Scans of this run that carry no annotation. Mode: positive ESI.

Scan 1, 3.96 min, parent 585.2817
137.0799 6
158.9633 6
159.0838 7
160.1272 7
173.0793 7
177.0899 6
221.1141 7
232.1540 7
277.1111 6
301.1361 8
320.1137 6
331.1852 25
331.2437 8
335.1712 6
343.8249 7
391.1508 8
440.4445 7
484.1701 7
553.8222 6
554.2204 6
565.1956 6
585.2892 100

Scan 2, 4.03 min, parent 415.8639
125.0586 18
139.1121 11
161.0552 11
166.0230 13
173.0798 12
183.0423 11
205.9129 11
213.1493 14
285.0620 12
289.8938 28
291.8927 54
293.1120 12
293.8941 12
315.3704 13
333.9033 13
353.7850 16
355.7844 79
357.7818 100
368.8109 21
370.8071 78
371.8181 12
372.8095 41

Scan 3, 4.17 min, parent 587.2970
132.0748 16
159.0913 17
213.0565 15
217.0314 18
242.1355 16
249.1159 16
302.9762 19
324.1250 19
358.1531 19
413.1921 20
437.9715 17
447.1277 15
477.2540 17
495.2682 16
544.9312 16
545.2007 15
547.9552 16
566.3080 14
571.2870 14
585.1893 18
585.3033 17
587.3040 100

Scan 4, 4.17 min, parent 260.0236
147.0796 28
149.0759 28
179.0604 27
189.1180 29
189.1618 28
195.0676 29
199.0364 28
205.0401 28
205.0857 38
207.0570 28
214.0560 100
220.0736 27
236.9882 31
238.0023 29
240.0059 39
240.9910 28
245.0040 28
246.0002 74
252.0108 65
253.0126 60
254.0121 53
255.0161 53

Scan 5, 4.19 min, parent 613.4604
149.0994 89
183.1097 77
196.9651 78
233.0709 68
261.1664 81
270.1057 77
275.1367 70
287.0515 91
310.1964 77
329.0197 82
338.1249 70
370.9698 76
396.0428 73
411.2556 73
441.3056 82
470.1933 93
525.5841 73
534.7167 100
555.2093 77
586.3886 70
587.3336 89
596.4653 77

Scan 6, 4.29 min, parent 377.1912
107.0449 22
108.0872 21
123.9781 22
135.0802 100
136.0889 22
145.1022 24
148.1167 25
154.9291 23
159.0760 21
161.1011 23
209.1130 37
210.1237 26
210.9930 22
214.9166 21
219.0678 24
221.1169 22
224.9928 22
232.1780 25
233.0340 23
256.8615 24
323.1472 22
331.2068 23

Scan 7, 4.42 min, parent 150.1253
78.9154 6
91.0565 5
91.0698 5
93.0710 4
95.0842 4
106.0680 9
108.0831 6
108.9083 5
119.0705 5
120.0802 31
121.0836 7
122.0953 11
132.0773 6
133.0877 4
134.0961 68
135.1039 100
135.1297 5
136.0446 5
136.1059 6
136.9612 5
148.1121 4
150.1262 15

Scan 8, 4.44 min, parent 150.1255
93.0710 7
97.9938 6
103.0515 5
105.0572 6
107.0808 10
108.0792 5
115.0540 5
116.0585 6
116.9371 6
118.0632 7
119.0730 6
120.0816 24
121.0936 4
122.0975 5
132.0795 8
132.9019 8
132.9547 4
134.0964 72
135.1038 100
135.9453 5
136.1070 27
150.1273 32

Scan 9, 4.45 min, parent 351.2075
97.9932 18
103.0576 24
109.0684 18
111.9849 18
128.0126 17
136.9208 100
140.9139 20
154.9328 33
155.0112 17
164.0674 17
174.8961 18
175.1146 17
187.1201 22
199.0377 17
204.1067 22
215.0163 17
252.1188 23
264.1439 19
272.0755 20
285.0710 20
332.1830 18
349.1339 21

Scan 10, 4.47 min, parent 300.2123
100.0771 19
101.0851 9
107.0492 8
124.0780 8
128.0689 82
129.0768 9
130.0835 10
142.0848 100
144.0591 10
145.1024 8
149.0923 9
169.1070 9
173.0244 9
176.9020 10
188.0896 8
195.0344 8
199.1527 8
217.0375 9
222.9738 9
233.0800 9
254.2107 13
256.2499 9

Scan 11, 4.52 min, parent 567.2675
120.0648 8
159.0882 10
275.0928 9
280.8931 11
282.1988 8
303.1414 9
312.1017 8
329.1089 8
334.2194 10
344.1744 11
366.8822 8
379.1357 9
381.1496 8
425.1617 9
452.3894 12
464.1694 11
467.2273 9
508.5085 10
530.2695 8
541.2283 8
549.9351 11
567.2754 100

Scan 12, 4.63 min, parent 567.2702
105.0694 9
130.0540 9
158.0815 10
184.0753 9
203.8168 10
227.0878 10
245.0649 10
255.0757 10
277.1379 9
283.9112 12
321.8863 10
369.0562 10
377.2256 10
394.1129 10
405.1812 10
405.2213 9
444.2251 9
475.9164 12
513.1981 10
565.2303 14
565.2720 9
567.2786 100

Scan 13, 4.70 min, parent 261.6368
107.0841 69
120.9302 74
121.0681 77
123.0801 79
142.0855 64
149.0192 68
153.0547 63
171.0768 68
174.0687 79
178.9964 65
187.0871 65
189.0440 82
190.9726 71
191.1046 63
194.0844 72
201.0557 77
205.0571 65
207.0569 74
210.1555 67
229.0229 68
245.1299 64
255.1357 100

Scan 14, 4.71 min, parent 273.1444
91.0545 50
99.0366 53
178.8873 46
204.1205 54
213.1257 51
222.1364 51
223.1013 47
231.1404 53
244.1265 100
246.1281 91
253.1340 81
262.1193 50

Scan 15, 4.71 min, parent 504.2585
124.9951 14
136.0611 18
137.0775 17
231.0816 15
233.0401 14
252.9438 17
276.1675 14
283.1131 15
285.0352 16
307.9536 14
308.2890 14
330.9720 16
334.2204 15
341.1103 16
392.1826 14
412.2943 15
432.1638 16
444.2159 16
465.2480 14
469.2657 14
478.1628 17
504.2596 100

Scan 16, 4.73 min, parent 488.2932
95.0725 5
120.0587 5
131.0863 5
145.0975 6
147.1134 6
185.0972 5
190.1622 6
202.1691 7
213.1611 6
218.1441 5
227.0996 5
248.9589 6
254.0086 5
292.8840 6
298.9643 6
308.2263 6
347.0542 6
359.2048 6
413.2725 6
413.5037 6
470.2825 13
488.2974 100

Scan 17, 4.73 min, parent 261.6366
131.0840 79
152.9834 59
159.1214 70
160.1196 78
165.0169 89
169.0137 61
171.1175 80
184.1238 83
185.1340 59
189.0934 67
191.0772 100
198.0700 84
211.1465 59
215.9860 75
230.7340 83
232.0752 84
236.9576 84
244.9212 62
245.1457 62
248.9401 59
255.9981 80
259.2243 72

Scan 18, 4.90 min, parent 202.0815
115.0548 100
115.9575 14
116.0563 17
119.0162 11
119.9626 12
133.0002 14
133.0829 12
134.9421 12
137.0284 12
140.0492 15
140.9586 14
141.0576 17
141.9596 14
142.0636 63
143.0718 13
145.0077 15
145.0494 20
170.0576 55
170.0941 12
176.9758 15
199.0624 12
200.1478 11

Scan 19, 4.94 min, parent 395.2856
95.0846 8
104.0617 6
109.1015 5
126.0763 5
129.0652 6
130.0496 100
135.0784 9
141.1473 5
143.0829 5
149.0942 5
172.0593 25
173.0625 6
189.1258 6
226.0954 5
227.1830 6
293.0672 5
301.1043 6
326.1374 6
338.0474 5
350.0965 5
392.1306 6
393.2016 11

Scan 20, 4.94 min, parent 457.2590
115.0590 38
130.0517 45
135.1154 38
136.0585 41
143.0809 40
163.1123 43
173.1345 38
188.0571 41
189.0563 50
189.0821 39
201.0439 38
207.0966 38
232.1277 43
233.0493 100
244.1676 41
250.0648 45
340.9847 41
396.2757 43
397.2392 71
439.2542 62
450.2379 50
455.2318 43

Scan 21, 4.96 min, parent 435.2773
105.0744 23
115.0399 42
129.0705 19
131.0473 17
145.1021 18
152.0321 18
154.0904 18
156.0980 18
186.0920 19
194.0411 100
211.0680 22
243.2016 18
264.2346 26
322.8824 19
329.2597 24
344.1455 21
347.2659 33
375.2572 24
417.2716 38
418.2725 22
433.2811 22
435.2833 59

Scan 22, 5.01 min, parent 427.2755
101.0734 13
109.1004 18
120.0045 13
123.1156 29
124.1226 14
125.0956 13
129.0654 20
130.0499 100
144.0630 16
147.1182 13
153.1143 13
172.0588 33
199.0576 12
211.0747 13
212.0792 13
238.2160 13
251.1026 14
304.2274 14
322.2352 15
339.2650 14
364.2551 14
425.1931 12

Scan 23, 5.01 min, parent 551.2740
121.1014 50
184.0729 52
275.0842 46
288.1729 45
294.1326 44
295.1746 52
321.1979 58
349.1530 49
361.0185 48
365.1711 84
395.4817 44
406.6815 54
426.1252 46
433.0302 50
457.1414 49
489.5640 45
511.3430 44
533.2788 46
536.2657 44
536.3488 100
549.2170 63
549.2715 48

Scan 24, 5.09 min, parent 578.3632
104.1066 22
140.1070 11
143.0885 12
160.1001 12
184.0718 20
271.1144 12
273.0973 12
293.0681 14
317.9846 13
333.2065 14
361.1426 11
368.9949 11
394.1365 12
412.6909 11
423.0651 13
537.3853 12
542.3513 24
560.3600 64
561.3591 28
563.3873 11
571.8204 12
578.3674 100

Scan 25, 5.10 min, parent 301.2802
93.0690 9
95.0634 9
101.9513 9
107.0862 9
108.0646 16
109.1001 15
119.0846 8
121.0777 9
122.0821 9
132.9982 11
136.1012 9
165.0042 9
165.0579 9
165.1642 9
181.0983 8
183.1755 14
205.1713 13
240.2312 100
240.2687 9
241.2365 25
252.1217 9
261.2296 10

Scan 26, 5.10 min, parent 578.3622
104.1070 18
105.1081 18
128.1454 19
135.0533 17
150.0877 18
225.1633 19
235.1048 18
276.1678 20
300.1079 17
304.1796 16
357.2198 17
389.1972 17
395.2948 18
408.6858 17
439.9481 17
516.0963 19
543.3391 18
560.3588 100
561.3626 76
562.3652 30
570.7594 17
578.3685 88

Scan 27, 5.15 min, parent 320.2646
94.0718 14
97.0619 16
103.0532 13
107.0551 13
109.1013 23
118.0693 11
122.0994 22
124.1121 13
147.1131 19
149.1380 12
156.0830 12
162.1313 16
164.1153 13
189.0383 14
192.8775 11
210.9610 13
252.0105 14
266.0809 12
272.1567 13
278.2461 100
279.2444 21
320.2654 33

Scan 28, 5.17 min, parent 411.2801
109.1015 9
112.1175 9
124.1267 9
130.0486 100
130.1220 8
131.0544 19
135.1148 13
137.1343 11
142.0476 9
143.0789 13
144.0636 20
145.0688 9
149.1302 12
153.1297 12
172.0603 35
173.0584 9
189.0833 21
212.2063 9
240.2325 22
286.0948 9
306.2403 10
386.7197 9

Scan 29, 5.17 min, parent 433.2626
107.0883 16
132.1044 16
152.0348 27
162.0545 21
194.0443 28
195.0482 18
202.0899 16
241.0714 15
262.2130 100
263.2190 16
265.0696 15
292.9215 15
295.0064 15
312.1697 15
336.2504 16
340.0565 15
345.2493 40
346.2429 17
373.2411 31
375.2141 17
392.2854 16
433.2662 67

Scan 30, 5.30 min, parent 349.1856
92.0581 16
109.0662 17
121.0661 20
121.0968 18
125.0198 16
128.0689 19
133.0992 17
134.0999 19
135.0765 16
140.9493 22
145.0977 24
156.0884 18
170.9027 18
175.1145 17
176.8968 16
183.0318 16
190.0828 16
195.1153 20
199.0180 19
232.0269 16
345.1772 17
349.1841 100

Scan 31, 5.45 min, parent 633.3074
104.1067 5
118.0681 5
125.0977 5
142.0620 29
143.0443 5
158.0599 7
164.1017 5
186.0496 59
187.0528 12
204.1436 5
284.1602 8
306.1635 5
328.1523 100
329.1549 24
330.1555 6
380.1277 6
413.6903 5
437.1560 5
450.7083 5
507.1809 6
521.2319 6
612.2838 5

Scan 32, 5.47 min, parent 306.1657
58.0349 5
91.0544 31
97.1032 5
102.0316 5
103.0549 12
104.0578 5
117.0079 5
118.0657 100
119.0685 19
120.0804 64
121.0823 6
128.0484 13
130.0152 7
136.0691 5
142.1285 6
147.0409 5
164.0708 24
165.0686 8
208.8880 6
235.1564 8
241.9371 5
282.9021 5

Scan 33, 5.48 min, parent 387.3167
114.0552 17
115.0865 80
116.0715 100
120.0804 14
133.0945 15
135.0809 15
139.0534 18
141.0656 20
142.0777 19
149.0459 17
155.0060 18
162.1076 16
188.0656 14
189.1589 15
211.0277 15
214.9249 15
223.1428 14
253.9798 17
295.0916 16
334.2812 17
368.3180 15
383.2790 16

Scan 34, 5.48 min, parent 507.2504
224.1637 17
229.0831 19
239.0945 20
252.1341 16
269.0730 17
273.1824 15
283.1700 20
295.1428 19
351.1629 15
369.1052 16
402.7964 15
419.2415 18
423.1286 18
425.2204 16
441.2343 19
441.3179 21
445.2945 15
469.3260 17
477.2101 14
489.4214 17
496.8329 22
507.2537 100

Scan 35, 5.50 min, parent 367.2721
93.0719 4
107.0490 4
121.0978 3
123.1087 4
133.1059 4
142.0190 4
162.1202 3
187.1415 4
193.0822 4
194.1018 3
197.1990 79
198.1994 8
209.1181 4
237.1657 3
237.8924 3
281.2574 100
282.1460 3
282.2587 26
283.2183 12
286.1584 5
323.2060 4
367.2775 4

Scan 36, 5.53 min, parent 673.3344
119.0859 12
163.0593 14
177.1296 12
185.1378 12
241.1826 12
251.0862 13
351.2565 19
358.6768 12
367.1428 13
388.2200 12
453.0966 17
455.1010 24
467.1258 12
514.2350 12
526.2232 12
533.0522 19
535.0267 12
598.9421 12
608.2517 13
670.2975 12
671.3917 24
673.3431 100

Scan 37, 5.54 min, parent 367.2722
97.0700 7
131.0863 7
135.0441 10
166.1591 8
166.1976 7
178.0712 8
182.1013 8
195.1906 10
197.1995 89
197.2446 8
197.9832 7
198.1372 9
198.2041 14
224.1431 8
227.1866 8
268.0753 9
281.2572 100
282.2635 27
283.2193 18
309.1320 7
349.1523 7
352.2718 9

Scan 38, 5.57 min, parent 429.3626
116.0723 54
123.1131 13
147.0842 14
149.0555 13
158.0804 40
160.0741 13
220.0645 18
236.1441 19
242.2436 14
268.1740 14
295.1290 13
310.0314 14
329.1830 18
335.2725 14
339.9605 14
341.1027 13
350.6668 14
352.2823 26
354.2912 20
370.2938 63
371.2933 14
429.3663 100

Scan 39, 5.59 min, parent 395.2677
101.9471 14
109.1014 10
113.0591 100
135.0531 11
145.1107 12
157.0967 12
158.1111 11
159.1087 11
166.1615 13
188.0410 11
190.0934 12
193.1016 10
197.1991 90
201.9256 13
203.0470 10
233.1069 12
252.1793 11
283.2173 46
284.2203 23
305.1727 11
309.2562 17
393.2670 17

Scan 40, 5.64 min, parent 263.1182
107.0829 19
111.0433 16
114.0157 18
119.0186 28
129.0775 18
131.0010 100
135.1148 16
138.0253 14
139.0090 15
147.0295 18
147.0652 14
149.0113 61
156.0373 42
158.0338 14
158.9947 22
167.0249 15
170.9937 14
191.0228 26
191.0993 17
205.0361 21
237.0312 15
261.1303 81

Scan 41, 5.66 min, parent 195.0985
81.8918 11
93.0364 12
93.0672 11
94.0469 9
95.0503 40
107.0492 10
110.0933 13
110.9742 10
115.0617 12
116.0606 8
118.9145 11
120.0566 14
121.0290 100
122.0365 39
137.0287 10
139.0372 11
141.0769 9
149.0596 23
150.0638 9
156.9848 9
167.0378 10
169.0501 7

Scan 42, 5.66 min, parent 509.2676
116.0885 5
160.1172 5
173.0768 6
181.0207 4
211.0107 5
213.0654 4
239.1780 7
246.1784 5
249.0721 5
304.8987 5
323.9175 5
331.1209 4
339.1325 5
347.2621 4
353.1789 5
361.1884 5
382.2556 5
398.8246 4
465.2226 5
476.2806 5
507.2281 7
509.2742 100

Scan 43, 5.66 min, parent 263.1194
91.0546 15
97.0308 16
105.0185 18
105.0694 30
107.0838 17
118.0242 15
119.0013 15
125.0264 20
131.0012 28
131.0841 16
133.0992 16
142.0933 16
149.0125 20
152.9860 17
154.0834 20
157.0422 19
175.1014 15
182.1041 16
203.1779 15
205.0260 17
209.0120 17
261.1311 100

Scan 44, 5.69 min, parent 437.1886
121.1010 14
142.9336 15
161.0931 14
168.0886 28
169.0136 15
171.0950 18
173.1315 15
181.1302 20
215.1472 14
220.9365 15
235.0802 14
240.9074 14
248.1429 19
285.2502 21
303.1206 17
310.1087 13
389.7349 15
399.2335 16
434.2929 13
435.2267 13
435.2773 17
437.1923 100

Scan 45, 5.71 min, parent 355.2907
97.0991 10
102.0544 19
125.0950 15
130.0480 100
135.0760 13
135.1189 14
147.1154 11
154.1619 12
155.0751 12
158.9854 11
161.0953 11
163.1097 17
174.0410 11
187.1405 11
189.0710 11
219.0704 13
221.0514 14
226.2569 14
234.0798 15
249.1529 12
251.1675 12
315.1754 11

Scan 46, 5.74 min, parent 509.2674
104.1104 5
137.1122 4
152.0564 5
153.0889 4
166.1587 6
184.0690 5
185.0399 5
222.1803 4
225.1029 6
225.1656 6
261.1048 5
273.0898 5
278.1649 7
331.0003 6
333.1618 4
388.2779 5
398.1677 5
401.7339 5
454.3392 5
477.5529 5
490.3897 5
509.2700 100

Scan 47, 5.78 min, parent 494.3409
121.0680 5
122.1060 5
124.9992 6
140.1114 5
144.1005 8
150.1362 5
184.0729 47
185.0824 5
213.1608 5
269.0239 5
272.9158 5
300.0729 6
303.1386 6
310.1190 5
311.2576 5
313.1207 8
321.1360 6
418.1865 7
431.2797 5
433.2894 5
476.3564 5
494.3467 100

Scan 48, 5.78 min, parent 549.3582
104.1105 18
105.1099 16
123.1175 16
173.1288 16
218.1526 16
223.1010 15
230.9920 16
239.0143 20
240.2374 17
269.8111 16
273.9060 14
279.0355 17
285.2390 14
286.1760 71
287.1828 28
323.0433 16
325.2343 100
326.2368 24
337.0677 15
368.2528 18
426.1604 17
485.1114 14

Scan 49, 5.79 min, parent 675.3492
107.9714 11
149.0166 11
165.0192 14
233.1524 10
244.9085 11
273.1891 11
307.1052 12
331.1817 12
337.1591 14
356.4299 14
358.2015 12
393.2711 11
427.1593 12
428.7238 11
448.7024 13
478.2146 13
480.2144 10
570.3970 12
587.7574 12
617.3750 12
673.4145 16
675.3534 100

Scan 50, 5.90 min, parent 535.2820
104.1069 100
123.1158 57
163.1588 74
180.9781 63
185.0414 73
219.0980 81
235.0992 52
238.1606 77
239.0029 67
239.0583 59
257.1335 53
297.1576 60
315.1381 54
324.2583 71
326.1497 57
347.9825 54
385.6606 54
408.9804 66
409.6568 74
439.2813 61
472.1818 61
506.3149 63

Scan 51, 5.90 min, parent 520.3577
130.0746 21
144.0994 36
162.1116 29
175.1438 22
185.0922 27
200.1316 25
212.1516 25
218.1416 22
223.1079 27
225.1208 28
236.1506 100
237.1328 23
276.1353 32
313.2860 25
347.1106 21
369.2670 24
416.3587 23
439.2507 40
455.3006 22
462.2917 23
481.2941 24
502.3563 22

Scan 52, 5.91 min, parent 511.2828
147.1173 25
154.1245 29
161.1315 25
171.0819 42
184.0689 24
189.0911 27
200.9461 27
224.1129 100
242.1113 26
253.0743 26
280.1721 34
281.1951 29
285.2276 24
318.9192 25
359.2094 27
397.1586 54
400.2334 33
425.0535 26
431.2057 27
445.1321 29
452.1720 29
509.3412 29

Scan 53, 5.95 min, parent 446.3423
130.1102 10
137.0468 9
159.0833 9
166.9906 11
211.9273 9
214.1000 8
221.0513 8
236.1461 32
253.1679 8
259.1978 8
283.1023 10
311.1567 8
328.8456 9
331.1558 8
331.1884 8
369.1961 8
378.9072 8
386.1746 8
399.2841 10
413.2474 9
419.2242 8
446.3474 100

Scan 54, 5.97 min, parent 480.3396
104.1073 69
108.0851 10
124.9990 28
168.1064 10
175.1483 10
184.0716 100
187.1087 12
187.1495 10
214.1061 11
214.9923 12
249.1468 12
258.1288 12
259.9742 13
280.2235 12
291.1335 11
297.2421 10
307.1190 10
323.1469 10
381.2318 10
397.8582 11
429.2265 12
480.3465 18

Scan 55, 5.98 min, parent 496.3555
104.1068 17
113.0972 20
141.0481 16
144.1065 17
173.1261 20
184.0710 100
187.1495 20
196.0803 23
221.0782 17
236.1465 19
279.1485 21
285.1659 20
299.2528 16
317.1645 15
323.2042 20
329.0553 19
344.8435 17
345.0062 17
412.1806 19
420.2931 16
437.1838 18
468.0587 17

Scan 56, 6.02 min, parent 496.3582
100.1148 5
103.0392 5
105.0692 5
121.1031 5
131.0862 5
141.0614 6
157.0943 5
158.9932 5
166.0768 5
184.0679 5
188.1447 5
218.1420 5
236.1462 13
240.1079 5
296.0735 5
299.2909 6
301.0667 5
301.1289 5
308.9076 6
373.2423 5
478.3629 8
496.3654 100

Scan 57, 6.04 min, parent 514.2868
178.1136 11
180.0765 10
184.0724 9
192.9441 10
193.0520 9
201.1290 9
210.1412 8
212.9315 9
226.9555 8
276.0651 8
289.1154 9
325.1109 8
330.1723 9
334.1777 22
335.1754 22
336.8818 8
393.2036 9
417.0685 9
434.1437 9
471.3073 8
495.7690 9
514.2933 100

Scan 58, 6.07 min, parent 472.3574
100.1128 3
111.0055 3
121.0988 3
125.0967 3
137.1347 3
142.9432 3
144.1030 10
157.0470 3
184.0725 6
201.1600 3
215.0393 3
218.1427 3
223.0419 3
236.1497 7
237.2149 3
290.1586 3
311.2472 5
345.2064 3
346.1610 3
380.6730 3
393.1923 4
472.3634 100

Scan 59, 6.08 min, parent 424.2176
109.1013 3
110.0617 4
123.0402 3
130.0832 3
138.0180 3
156.0383 4
157.0942 3
178.0204 4
185.1321 3
199.0231 3
217.1865 3
225.1539 3
249.0715 3
276.0647 3
276.1606 4
295.1424 3
305.1204 4
318.1365 3
381.1702 3
388.2479 15
389.2514 6
424.2211 100

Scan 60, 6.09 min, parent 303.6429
95.0821 20
104.1042 29
108.0582 18
112.9921 32
119.0488 20
121.1031 24
133.1069 18
135.0785 18
155.0813 31
158.1186 22
162.9429 43
175.1088 18
180.9590 23
184.0730 100
198.9664 28
210.9697 21
212.2362 52
240.1004 40
254.9956 19
263.9944 19
296.0616 24
302.1173 18

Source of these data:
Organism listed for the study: Scleractinia
Instrument: maXis
Preparation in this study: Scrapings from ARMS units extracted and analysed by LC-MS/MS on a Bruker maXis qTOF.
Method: maXis qTOF LC-MS
Setting: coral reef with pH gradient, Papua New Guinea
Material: ARMS unit scrapings
Project: Papua New Guinea pH gradient ARMS
Keywords: marine, coral, ARMS
